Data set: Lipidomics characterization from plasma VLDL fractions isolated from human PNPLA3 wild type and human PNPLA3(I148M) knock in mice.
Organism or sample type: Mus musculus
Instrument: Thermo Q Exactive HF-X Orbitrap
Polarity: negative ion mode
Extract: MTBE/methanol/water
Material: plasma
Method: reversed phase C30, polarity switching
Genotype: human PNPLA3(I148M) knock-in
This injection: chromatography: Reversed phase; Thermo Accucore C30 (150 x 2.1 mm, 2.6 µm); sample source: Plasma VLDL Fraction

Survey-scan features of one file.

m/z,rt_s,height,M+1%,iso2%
249.0455,1271,9.7e5,-,-
518.9162,1272,3.6e5,-,-
249.0410,1273,5.3e5,-,-
468.9422,1273,2.4e5,-,-
330.1120,1274,2.9e5,-,-
249.0495,1274,6.5e5,-,-
306.9195,1275,3.0e5,-,-
353.9551,1275,2.4e5,-,-
520.9110,1276,2.2e6,10,-
538.8613,1276,3.1e5,-,-
253.1449,1276,3.0e5,-,-
331.9731,1276,2.7e5,-,-
688.9588,1277,3.6e5,-,-
540.8586,1277,2.2e5,-,-
772.9588,1279,2.2e5,-,-
248.8977,1281,7.4e5,-,-
248.9060,1282,3.4e5,-,-
249.0406,1287,3.4e5,-,-
248.8976,1295,7.1e5,-,-
249.0454,1298,8.6e5,-,-
770.9620,1298,2.9e5,-,-
248.9495,1302,2.5e5,-,-
248.9450,1304,2.9e5,-,-
212.9106,1305,3.6e5,-,-
248.9972,1307,3.1e5,-,-
248.9408,1308,3.4e5,-,-
249.0421,1309,5.9e5,-,-
249.0062,1315,3.2e5,-,-
248.8973,1319,6.3e5,-,-
249.0494,1323,6.9e5,-,-
212.9790,1324,2.6e5,-,-
470.9394,1324,2.5e5,-,-
226.9785,1327,8.1e5,-,-
248.9417,1327,3.8e5,-,-
249.0420,1327,5.8e5,-,-
249.0065,1332,3.2e5,-,-
248.9451,1332,3.1e5,-,-
248.8975,1334,6.9e5,-,-
611.5618,1336,8.4e5,-,-
249.0453,1337,9.3e5,-,-
248.9411,1339,3.1e5,-,-
248.9046,1342,5.9e5,-,-
248.9495,1343,2.4e5,-,-
543.0276,1344,2.7e5,-,-
248.8980,1346,7.2e5,-,-
427.9718,1347,4.3e5,-,-
612.5647,1347,3.9e5,-,-
248.9448,1347,2.7e5,-,-
639.5934,1348,7.3e5,58,-
249.0415,1348,5.2e5,-,-
668.6278,1351,3.6e5,-,-
813.5993,1351,2.9e5,-,-
667.6249,1354,6.1e5,-,-
695.6564,1357,5.2e5,-,-
779.7501,1359,2.9e5,65,-
248.9407,1360,3.5e5,-,-
248.9046,1362,6.6e5,-,-
690.9558,1362,2.3e5,-,-
725.6432,1364,5.1e5,54,-
649.6521,1364,2.6e5,59,-
275.1001,1365,1.1e6,-,-
730.6203,1365,9.2e5,22,-
357.0649,1365,5.4e5,-,-
372.1141,1365,4.0e5,-,-
481.4636,1365,3.8e5,36,-
244.0555,1365,3.8e5,-,-
453.4320,1365,3.7e5,44,-
509.4946,1365,3.5e5,-,-
272.0507,1365,3.0e5,-,-
588.8989,1365,2.9e5,-,-
369.1034,1365,2.8e5,-,-
635.6362,1365,2.8e5,47,-
551.5418,1365,2.7e5,-,-
355.0876,1365,2.6e5,-,-
511.4744,1365,2.2e5,-,-
621.6204,1365,2.1e5,45,-
455.4115,1365,2.1e5,-,-
243.1101,1365,3.9e6,11,-
312.0430,1365,2.2e6,8,-
289.1158,1365,2.0e6,10,-
316.9483,1365,1.7e6,6,-
265.0714,1365,1.3e6,11,35
383.0802,1365,1.2e6,12,-
371.1190,1365,6.8e5,-,-
331.9731,1365,5.5e5,-,-
353.9551,1365,4.9e5,-,-
467.4479,1365,4.2e5,49,-
439.4163,1365,3.8e5,39,-
679.6627,1365,2.9e5,51,-
537.5263,1365,2.7e5,39,-
701.5854,1365,2.7e5,57,-
677.6831,1365,2.6e5,48,-
428.1019,1365,2.5e5,-,-
333.9386,1365,2.4e5,-,-
237.0760,1365,2.3e5,-,-
539.5057,1365,2.2e5,-,-
357.1035,1366,2.6e7,12,2
248.9622,1366,2.3e7,6,1
315.0928,1366,5.6e6,10,4
384.9359,1366,3.1e6,7,-
286.0661,1366,2.6e6,8,-
343.0876,1366,1.9e6,11,-
229.0943,1366,1.7e6,10,-
306.1060,1366,9.5e5,-,-
263.9854,1366,6.7e5,-,-
343.1241,1366,4.0e5,-,-
374.9070,1366,3.6e5,-,-
495.4794,1366,3.5e5,39,-
238.9318,1366,3.4e5,-,-
483.4429,1366,2.7e5,37,-
651.6315,1366,2.6e5,52,-
399.9605,1366,2.4e5,-,-
567.5370,1366,2.3e5,36,-
735.7255,1366,2.3e5,61,-
300.0819,1366,2.2e5,-,-
301.1157,1366,2.2e5,-,-
242.1764,1366,2.2e5,-,-
413.0910,1366,2.1e5,-,-
279.0869,1367,2.4e6,12,37
745.6121,1367,2.4e6,50,16
729.6172,1367,1.8e6,-,-
452.9235,1367,7.6e5,-,-
306.9194,1367,4.1e5,-,-
1027.8682,1367,3.6e5,65,-
442.8948,1367,3.4e5,-,-
663.6680,1367,3.1e5,50,-
523.5100,1367,3.1e5,44,-
425.4007,1367,3.0e5,-,-
709.6468,1367,2.6e5,-,-
397.3692,1367,2.4e5,-,-
593.5890,1367,2.2e5,-,-
411.3853,1368,2.5e5,-,-
565.5576,1368,2.4e5,52,-
735.5828,1369,2.8e5,-,-
557.8349,1371,3.2e5,-,-
249.0020,1372,3.4e5,-,-
751.7187,1374,3.8e5,-,-
248.8974,1375,7.8e5,-,-
248.9044,1376,7.1e5,-,-
249.0055,1377,2.6e5,-,-
248.9495,1378,3.1e5,-,-
248.9021,1379,8.4e5,-,-
724.6903,1379,2.6e5,-,-
249.0482,1389,7.9e5,-,-
723.6877,1395,4.5e5,-,-
222.9692,1395,2.9e5,-,-
212.9106,1396,2.3e5,-,-
584.5336,1397,5.1e5,-,-
249.0448,1400,8.5e5,-,-
248.9057,1400,4.5e5,-,-
752.7214,1401,2.6e5,-,-
248.9415,1404,3.4e5,-,-
249.0021,1413,3.0e5,-,-
249.0462,1414,9.1e5,-,-
209.1544,1422,2.9e5,-,-
249.0063,1425,3.2e5,-,-
249.0421,1427,6.5e5,-,-
248.9000,1428,8.7e5,-,-
696.6590,1428,3.2e5,27,-
248.9449,1429,3.0e5,-,-
527.4674,1436,1.7e6,-,-
500.4395,1436,4.6e5,-,-
249.0021,1438,3.1e5,-,-
248.8977,1439,6.3e5,-,-
569.5147,1439,3.6e5,-,-
249.0449,1440,8.9e5,-,-
248.9404,1440,3.4e5,-,-
249.0414,1443,5.1e5,-,-
426.9684,1444,5.2e6,9,6
212.9108,1444,2.6e5,-,-
499.4363,1445,1.1e6,-,-
863.8438,1446,2.2e5,-,-
248.9045,1447,6.8e5,-,-
249.0476,1448,8.4e5,-,-
502.9036,1449,3.7e5,-,-
249.0064,1449,3.6e5,-,-
248.8971,1449,6.4e5,-,-
248.9497,1451,2.9e5,-,-
294.9824,1452,3.2e5,-,-
249.0408,1453,3.7e5,-,-
248.9450,1456,3.0e5,-,-
813.5994,1457,3.6e5,-,-
513.4519,1459,4.6e5,-,-
807.7808,1464,2.3e5,-,-
317.0823,1470,2.7e5,-,-
248.9015,1471,8.8e5,-,-
249.0450,1473,8.7e5,-,-
248.9973,1473,3.4e5,-,-
249.0017,1474,3.4e5,-,-
543.0275,1474,3.1e5,-,-
249.0492,1480,7.2e5,-,-
249.0421,1482,7.1e5,-,-
471.4046,1491,2.2e5,-,-
248.9013,1493,9.5e5,-,-
249.0496,1493,6.5e5,-,-
528.4704,1494,6.7e5,-,-
457.3891,1495,2.7e5,41,-
583.5303,1496,1.0e6,-,-
280.9831,1497,5.6e5,-,-
506.8972,1497,2.4e5,-,-
